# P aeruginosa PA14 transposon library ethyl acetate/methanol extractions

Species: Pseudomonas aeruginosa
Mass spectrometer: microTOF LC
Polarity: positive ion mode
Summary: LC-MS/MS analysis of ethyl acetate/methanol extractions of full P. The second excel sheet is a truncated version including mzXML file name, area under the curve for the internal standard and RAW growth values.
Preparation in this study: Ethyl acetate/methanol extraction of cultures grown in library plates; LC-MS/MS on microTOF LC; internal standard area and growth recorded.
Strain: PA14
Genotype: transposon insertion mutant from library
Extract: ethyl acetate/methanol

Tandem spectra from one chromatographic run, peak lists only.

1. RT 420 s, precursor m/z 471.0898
m/e | 172.111 | 116.052 | 286.046 | 173.107 | 243.965 | 135.111 | 234.159 | 311.293 | 235.145 | 288.037
norm. int. | 100.0 | 14.3 | 9.0 | 8.1 | 8.1 | 7.2 | 6.9 | 6.6 | 6.0 | 6.0

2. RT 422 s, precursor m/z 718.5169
m/e | 577.519 | 578.521 | 575.501 | 579.524 | 308.289 | 265.250 | 239.236 | 313.274 | 282.274 | 280.257 | 240.235 | 576.504 | 135.109 | 339.288
norm. int. | 100.0 | 26.8 | 19.5 | 11.5 | 10.5 | 9.4 | 8.6 | 7.0 | 6.2 | 5.7 | 5.3 | 5.2 | 4.8 | 4.6

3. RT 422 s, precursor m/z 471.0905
m/e | 172.112 | 301.065 | 116.053 | 182.154 | 286.028 | 469.365 | 432.387 | 209.162 | 317.315 | 468.349 | 174.115 | 311.292 | 315.218 | 277.277
norm. int. | 100.0 | 15.8 | 15.5 | 12.3 | 12.0 | 11.4 | 9.8 | 9.5 | 9.5 | 8.2 | 7.6 | 7.3 | 7.3 | 7.0

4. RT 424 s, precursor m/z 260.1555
m/e | 175.062 | 147.069 | 176.067 | 189.073 | 186.055 | 146.060 | 162.053 | 258.148 | 159.066 | 174.048 | 190.084 | 116.046 | 148.078 | 93.056
norm. int. | 100.0 | 27.4 | 20.4 | 17.2 | 16.6 | 15.3 | 13.8 | 13.6 | 11.3 | 10.4 | 8.9 | 6.6 | 6.0 | 5.8

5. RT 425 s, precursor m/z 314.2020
m/e | 175.062 | 186.059 | 188.073 | 312.191 | 176.063 | 158.060 | 144.049 | 260.068 | 253.149 | 230.119 | 258.276 | 146.052 | 160.070 | 174.056
norm. int. | 100.0 | 89.3 | 71.9 | 63.1 | 43.7 | 42.7 | 36.9 | 35.9 | 32.0 | 31.1 | 27.2 | 24.3 | 23.3 | 23.3

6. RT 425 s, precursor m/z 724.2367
m/e | 683.231 | 685.224 | 684.234 | 686.235 | 667.196 | 669.199 | 668.214 | 579.525 | 359.043 | 627.166 | 236.947 | 405.107 | 416.090 | 435.106
norm. int. | 100.0 | 23.9 | 22.5 | 16.5 | 14.3 | 5.5 | 5.3 | 4.7 | 4.6 | 4.5 | 4.1 | 4.1 | 3.9 | 3.9

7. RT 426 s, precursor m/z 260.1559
m/e | 175.061 | 188.071 | 147.066 | 176.065 | 146.060 | 158.062 | 187.063 | 189.071 | 148.076 | 258.146 | 186.053 | 160.063 | 119.074 | 159.077
norm. int. | 100.0 | 30.3 | 21.5 | 20.0 | 17.1 | 15.9 | 12.9 | 11.5 | 10.6 | 9.4 | 8.6 | 7.1 | 5.9 | 5.8

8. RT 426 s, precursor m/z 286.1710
m/e | 186.055 | 175.063 | 188.072 | 146.060 | 159.066 | 147.070 | 176.067 | 202.089 | 198.095 | 189.076 | 158.058 | 174.057 | 187.059 | 190.079
norm. int. | 100.0 | 65.4 | 24.6 | 18.4 | 13.3 | 12.1 | 8.7 | 6.2 | 6.1 | 5.9 | 5.7 | 5.1 | 4.9 | 4.3

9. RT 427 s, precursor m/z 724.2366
m/e | 683.235 | 684.240 | 685.235 | 415.103 | 686.233 | 667.196 | 335.029 | 668.197 | 359.043 | 361.052 | 399.072 | 549.225 | 687.228 | 333.034
norm. int. | 100.0 | 39.7 | 33.3 | 11.0 | 10.1 | 9.0 | 5.5 | 5.5 | 4.9 | 4.8 | 4.3 | 3.2 | 3.2 | 3.0

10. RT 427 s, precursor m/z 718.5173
m/e | 577.518 | 578.523 | 575.503 | 576.505 | 282.276 | 265.252 | 239.243 | 313.276 | 683.239 | 579.543 | 135.112 | 96.087 | 340.292 | 280.265
norm. int. | 100.0 | 46.8 | 42.2 | 24.9 | 15.9 | 11.2 | 7.1 | 6.9 | 6.8 | 6.5 | 5.6 | 5.2 | 5.0 | 4.7

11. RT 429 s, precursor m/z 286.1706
m/e | 186.053 | 175.062 | 146.060 | 188.069 | 200.068 | 201.077 | 202.088 | 187.055 | 189.079 | 174.049 | 158.060 | 176.063 | 226.085 | 173.091
norm. int. | 100.0 | 54.0 | 36.0 | 32.1 | 17.3 | 10.7 | 9.9 | 9.8 | 9.0 | 8.1 | 6.5 | 4.3 | 4.3 | 4.0

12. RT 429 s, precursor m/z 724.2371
m/e | 683.234 | 685.232 | 684.238 | 667.199 | 686.227 | 669.194 | 493.155 | 241.192 | 579.522 | 279.104 | 415.110 | 319.137 | 433.130 | 361.040
norm. int. | 100.0 | 31.5 | 29.9 | 13.4 | 7.9 | 6.2 | 5.7 | 4.8 | 4.6 | 4.5 | 4.1 | 3.9 | 3.9 | 3.7

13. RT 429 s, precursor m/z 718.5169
m/e | 577.515 | 575.498 | 578.519 | 265.249 | 576.504 | 247.241 | 109.103 | 280.260 | 308.295 | 339.284 | 340.291 | 135.116 | 83.083 | 321.260
norm. int. | 100.0 | 50.2 | 34.4 | 24.9 | 17.8 | 14.0 | 12.6 | 11.8 | 11.8 | 11.6 | 10.8 | 10.7 | 8.3 | 7.9

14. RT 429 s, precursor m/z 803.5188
m/e | 413.267 | 414.269 | 301.139 | 260.165 | 515.413 | 465.158 | 411.325 | 629.469 | 415.293 | 431.279 | 325.050 | 425.274 | 475.204 | 686.218
norm. int. | 100.0 | 23.1 | 11.1 | 6.9 | 5.1 | 4.5 | 4.2 | 4.2 | 4.0 | 4.0 | 3.9 | 3.6 | 3.6 | 3.6

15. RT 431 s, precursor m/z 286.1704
m/e | 186.053 | 175.061 | 188.073 | 176.063 | 146.059 | 174.054 | 147.072 | 187.054 | 202.082 | 198.085 | 200.074 | 201.077 | 130.062 | 159.068
norm. int. | 100.0 | 99.1 | 21.5 | 21.2 | 20.5 | 16.5 | 11.3 | 10.9 | 10.1 | 9.7 | 9.7 | 7.6 | 7.2 | 7.1

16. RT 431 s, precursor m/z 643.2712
m/e | 283.273 | 510.173 | 210.131 | 306.152 | 302.161 | 327.848 | 588.327 | 625.460
norm. int. | 100.0 | 89.7 | 79.5 | 59.0 | 56.4 | 56.4 | 51.3 | 51.3

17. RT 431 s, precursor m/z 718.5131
m/e | 577.515 | 578.523 | 575.502 | 576.497 | 265.250 | 339.293 | 282.274 | 237.220 | 239.241 | 579.517 | 95.082 | 266.252 | 308.293 | 123.122
norm. int. | 100.0 | 41.4 | 33.3 | 18.9 | 14.0 | 9.7 | 9.6 | 7.2 | 7.0 | 6.3 | 6.0 | 5.9 | 5.4 | 5.0

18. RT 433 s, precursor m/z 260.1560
m/e | 175.062 | 188.070 | 147.067 | 189.076 | 146.059 | 186.055 | 258.150 | 176.066 | 159.073 | 148.072 | 133.048 | 177.067 | 187.056 | 142.067
norm. int. | 100.0 | 32.9 | 16.7 | 13.5 | 11.2 | 10.8 | 10.5 | 9.0 | 6.8 | 6.6 | 6.1 | 6.0 | 5.8 | 4.4

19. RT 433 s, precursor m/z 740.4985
m/e | 164.008 | 577.515 | 109.092 | 600.498 | 120.966 | 122.093 | 575.491 | 697.475 | 599.513 | 286.178 | 578.529 | 712.070 | 337.286 | 289.184
norm. int. | 100.0 | 11.7 | 11.1 | 10.4 | 9.2 | 8.4 | 8.4 | 8.3 | 7.0 | 6.3 | 6.1 | 6.1 | 5.7 | 5.6

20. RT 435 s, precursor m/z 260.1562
m/e | 175.062 | 188.070 | 146.058 | 147.065 | 176.065 | 189.076 | 258.148 | 159.070 | 202.078 | 186.062 | 187.054 | 162.060 | 174.054 | 172.081
norm. int. | 100.0 | 33.5 | 23.3 | 17.4 | 15.2 | 9.1 | 8.5 | 8.3 | 8.3 | 6.2 | 5.5 | 4.6 | 4.5 | 4.2

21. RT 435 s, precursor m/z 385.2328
m/e | 273.119 | 160.994 | 274.121 | 102.009 | 275.116 | 161.988 | 231.102 | 118.972 | 214.133 | 162.990
norm. int. | 100.0 | 70.8 | 14.5 | 11.7 | 10.8 | 6.3 | 6.2 | 4.4 | 4.1 | 4.0

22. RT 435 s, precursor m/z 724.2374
m/e | 683.230 | 684.227 | 667.200 | 685.238 | 385.248 | 668.192 | 686.232 | 433.125 | 361.050 | 120.966 | 417.110 | 226.948 | 359.053 | 367.066
norm. int. | 100.0 | 29.0 | 23.1 | 21.9 | 9.6 | 7.9 | 7.2 | 5.8 | 5.6 | 5.0 | 5.0 | 4.9 | 4.9 | 4.6

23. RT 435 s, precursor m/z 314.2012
m/e | 314.206 | 188.068 | 175.064 | 186.053 | 147.069 | 162.075 | 189.070 | 159.067 | 174.058 | 312.192 | 200.099 | 198.094 | 280.066 | 301.087
norm. int. | 100.0 | 31.8 | 27.3 | 26.6 | 20.9 | 10.0 | 9.5 | 9.0 | 9.0 | 8.8 | 8.1 | 7.1 | 7.1 | 7.1

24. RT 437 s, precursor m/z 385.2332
m/e | 273.119 | 160.993 | 102.012 | 274.122 | 161.993 | 275.117 | 162.988 | 103.018 | 118.971
norm. int. | 100.0 | 67.4 | 25.1 | 8.5 | 7.3 | 6.8 | 5.2 | 4.4 | 3.7

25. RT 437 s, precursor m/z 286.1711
m/e | 186.053 | 175.060 | 188.070 | 146.060 | 174.054 | 184.068 | 202.086 | 176.070 | 189.073 | 201.073 | 187.059 | 200.070 | 118.060 | 159.068
norm. int. | 100.0 | 86.1 | 19.7 | 17.2 | 15.7 | 9.7 | 8.2 | 6.8 | 6.8 | 6.3 | 5.3 | 5.3 | 5.1 | 5.1

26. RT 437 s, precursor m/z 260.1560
m/e | 175.062 | 186.052 | 146.061 | 147.065 | 189.072 | 176.066 | 258.147 | 188.071 | 201.085 | 159.066 | 160.070 | 174.048 | 133.050 | 150.828
norm. int. | 100.0 | 30.5 | 29.4 | 19.8 | 15.2 | 14.6 | 13.6 | 12.0 | 8.7 | 8.4 | 7.0 | 6.4 | 6.1 | 5.8

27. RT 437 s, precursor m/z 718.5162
m/e | 577.520 | 575.503 | 578.517 | 576.498 | 282.276 | 239.236 | 265.253 | 339.294 | 95.083 | 313.269 | 83.083 | 123.119 | 172.111 | 260.158
norm. int. | 100.0 | 46.2 | 31.4 | 19.0 | 17.5 | 16.5 | 14.8 | 14.8 | 13.2 | 12.6 | 8.9 | 8.5 | 8.2 | 8.0

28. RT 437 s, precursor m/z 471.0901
m/e | 469.386 | 172.114 | 116.055 | 286.032 | 194.006 | 219.127 | 268.026 | 411.325 | 194.984 | 468.309
norm. int. | 100.0 | 22.5 | 8.7 | 5.4 | 4.2 | 3.9 | 3.8 | 3.8 | 3.4 | 3.4

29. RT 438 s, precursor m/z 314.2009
m/e | 175.063 | 186.056 | 146.062 | 188.068 | 176.071 | 172.077 | 312.208 | 189.066 | 230.099 | 203.095 | 198.067 | 177.076 | 210.085 | 312.351
norm. int. | 100.0 | 80.4 | 67.8 | 42.0 | 35.0 | 32.2 | 25.2 | 21.7 | 21.7 | 20.3 | 19.6 | 18.9 | 18.9 | 18.9

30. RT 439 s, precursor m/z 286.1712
m/e | 186.054 | 175.062 | 188.070 | 189.075 | 200.071 | 146.058 | 187.057 | 174.056 | 184.076 | 147.065 | 176.071 | 201.075 | 214.086 | 202.084
norm. int. | 100.0 | 89.5 | 32.8 | 16.4 | 13.2 | 12.0 | 11.5 | 9.5 | 9.3 | 8.7 | 8.2 | 7.9 | 6.6 | 6.0
